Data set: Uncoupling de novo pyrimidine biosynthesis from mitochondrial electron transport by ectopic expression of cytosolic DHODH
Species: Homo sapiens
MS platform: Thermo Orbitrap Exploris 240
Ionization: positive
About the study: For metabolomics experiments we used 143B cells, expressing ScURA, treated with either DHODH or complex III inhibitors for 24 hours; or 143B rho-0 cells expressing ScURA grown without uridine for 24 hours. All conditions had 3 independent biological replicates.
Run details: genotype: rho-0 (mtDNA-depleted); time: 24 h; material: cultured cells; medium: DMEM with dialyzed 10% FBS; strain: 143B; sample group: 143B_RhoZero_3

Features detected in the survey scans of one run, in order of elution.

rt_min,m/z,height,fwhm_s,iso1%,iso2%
8.95,353.921,1.2e5,28,-,-
8.95,109.028,9.7e4,8,-,-
8.95,413.897,7.2e4,26,-,-
8.95,322.016,6.6e4,16,-,-
8.95,333.931,6.4e4,26,-,-
8.97,474.948,4.6e5,14,9,47
8.97,430.862,3.6e5,30,-,-
8.97,712.223,1.6e5,14,-,-
8.97,664.608,5.7e4,7,-,-
8.99,278.994,5.1e5,13,9,44
8.99,90.091,2.1e5,35,-,-
8.99,316.904,2.1e5,25,-,-
8.99,276.155,1.4e5,9,-,-
8.99,694.848,9.4e4,9,-,-
8.99,531.864,8.6e4,15,-,-
8.99,400.949,6.3e4,10,-,-
8.99,706.942,5.8e4,16,-,-
9.00,160.043,1.1e5,11,-,-
9.00,712.366,8.5e4,16,-,-
9.00,415.885,5.8e4,25,-,-
9.00,209.059,5.6e4,17,-,-
9.02,144.982,1.1e6,9,-,-
9.02,218.943,1.3e5,15,-,-
9.02,448.835,8.6e4,22,-,-
9.02,439.842,7.6e4,27,-,-
9.02,352.935,7.6e4,23,-,-
9.03,398.953,1.6e5,11,-,-
9.03,338.886,1.3e5,17,-,-
9.03,414.897,1.1e5,16,-,-
9.03,461.919,8.5e4,15,-,-
9.03,245.057,8.4e4,12,-,-
9.03,764.549,7.6e4,16,-,-
9.03,496.930,5.9e4,13,-,-
9.03,427.095,5.8e4,14,-,-
9.05,460.825,4.0e5,15,-,-
9.05,528.839,1.3e5,29,-,-
9.06,191.066,6.0e5,10,9,-
9.06,258.663,1.3e5,17,35,-
9.06,213.048,1.1e5,8,-,-
9.08,120.966,1.1e5,20,-,-
